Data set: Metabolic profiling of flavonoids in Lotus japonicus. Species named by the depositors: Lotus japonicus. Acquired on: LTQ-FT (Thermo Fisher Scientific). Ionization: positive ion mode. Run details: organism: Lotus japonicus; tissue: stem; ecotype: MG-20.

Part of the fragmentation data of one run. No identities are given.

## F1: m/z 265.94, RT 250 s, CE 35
234.17:3 249.18:100

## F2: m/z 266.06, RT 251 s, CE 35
234.13:3 249.05:100

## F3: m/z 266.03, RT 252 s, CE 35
234.26:3 249.04:100

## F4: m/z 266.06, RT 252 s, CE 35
234.13:4 249.06:100

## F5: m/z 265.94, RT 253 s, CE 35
234.11:4 249.11:100

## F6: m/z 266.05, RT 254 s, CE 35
234.16:3 249.04:100 261.22:2

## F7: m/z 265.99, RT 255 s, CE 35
234.10:4 249.03:100

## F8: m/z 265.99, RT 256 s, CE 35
234.10:3 249.15:100

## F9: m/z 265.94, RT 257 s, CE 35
234.09:2 249.06:100

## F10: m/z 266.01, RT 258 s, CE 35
234.13:3 248.98:100

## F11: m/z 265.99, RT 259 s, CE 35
234.24:2 249.00:100

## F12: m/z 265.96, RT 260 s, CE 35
234.00:2 249.08:100

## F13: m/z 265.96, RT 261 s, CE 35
234.15:3 249.01:100

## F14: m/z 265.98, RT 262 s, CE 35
234.16:2 249.12:100

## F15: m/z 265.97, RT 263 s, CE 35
234.22:3 249.02:100

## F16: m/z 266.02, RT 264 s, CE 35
234.17:2 249.05:100

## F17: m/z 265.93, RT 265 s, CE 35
249.02:100

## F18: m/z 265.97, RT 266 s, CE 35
234.15:2 248.54:6 249.15:100

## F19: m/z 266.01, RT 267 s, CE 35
234.09:2 249.04:100

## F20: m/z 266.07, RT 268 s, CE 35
249.12:100

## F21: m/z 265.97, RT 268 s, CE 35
249.09:100

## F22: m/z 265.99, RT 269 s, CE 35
248.99:100

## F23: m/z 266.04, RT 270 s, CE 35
249.05:100

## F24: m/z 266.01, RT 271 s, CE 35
249.03:100

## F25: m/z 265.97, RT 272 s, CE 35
249.04:100

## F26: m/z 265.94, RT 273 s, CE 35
249.09:100

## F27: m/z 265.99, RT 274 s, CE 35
249.07:100

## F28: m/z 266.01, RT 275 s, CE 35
249.01:100

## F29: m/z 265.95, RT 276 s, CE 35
249.05:100

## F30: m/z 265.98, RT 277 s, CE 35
249.03:100

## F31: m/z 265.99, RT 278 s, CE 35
249.06:100

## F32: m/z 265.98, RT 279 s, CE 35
249.04:100

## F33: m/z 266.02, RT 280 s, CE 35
249.17:100

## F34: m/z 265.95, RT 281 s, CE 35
223.96:7 225.02:3 249.07:100

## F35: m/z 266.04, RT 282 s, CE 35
224.00:22 225.04:5 226.10:3 241.87:4 249.08:100

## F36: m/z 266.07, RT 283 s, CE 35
223.96:38 224.97:11 226.05:8 241.76:8 242.83:2 243.84:2 249.10:100

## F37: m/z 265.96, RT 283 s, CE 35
223.88:76 224.97:21 226.05:13 241.81:16 242.86:5 243.88:3 249.01:100

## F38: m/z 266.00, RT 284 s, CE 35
223.97:98 224.97:32 225.99:17 241.84:20 242.85:6 243.94:4 249.13:100

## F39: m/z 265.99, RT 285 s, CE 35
223.91:100 224.90:30 225.98:15 241.77:21 242.80:6 243.79:4 249.02:71

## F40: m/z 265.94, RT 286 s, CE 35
223.94:100 224.94:29 225.93:15 241.78:23 242.80:5 243.79:2 249.01:59

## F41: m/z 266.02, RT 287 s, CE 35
223.94:100 224.94:31 226.06:20 241.76:20 242.84:6 243.93:4 249.11:55

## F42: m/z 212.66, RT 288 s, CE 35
166.85:100 171.30:4 171.97:8

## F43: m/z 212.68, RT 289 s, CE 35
166.84:100 170.11:2 171.28:4 171.97:12

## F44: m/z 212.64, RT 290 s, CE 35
166.80:100 171.18:2 171.89:11

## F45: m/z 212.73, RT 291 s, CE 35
166.87:100 171.15:2 171.85:11

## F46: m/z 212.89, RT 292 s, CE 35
166.80:100 171.22:2 171.94:11

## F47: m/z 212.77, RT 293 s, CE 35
166.82:100 171.23:4 171.84:10

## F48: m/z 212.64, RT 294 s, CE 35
166.81:100 171.32:4 172.04:10

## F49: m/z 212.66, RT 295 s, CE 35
166.81:100 170.06:2 171.29:6 171.92:9

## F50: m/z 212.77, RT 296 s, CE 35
166.80:100 171.82:14

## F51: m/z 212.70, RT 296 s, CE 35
166.82:100 171.18:3 171.91:9
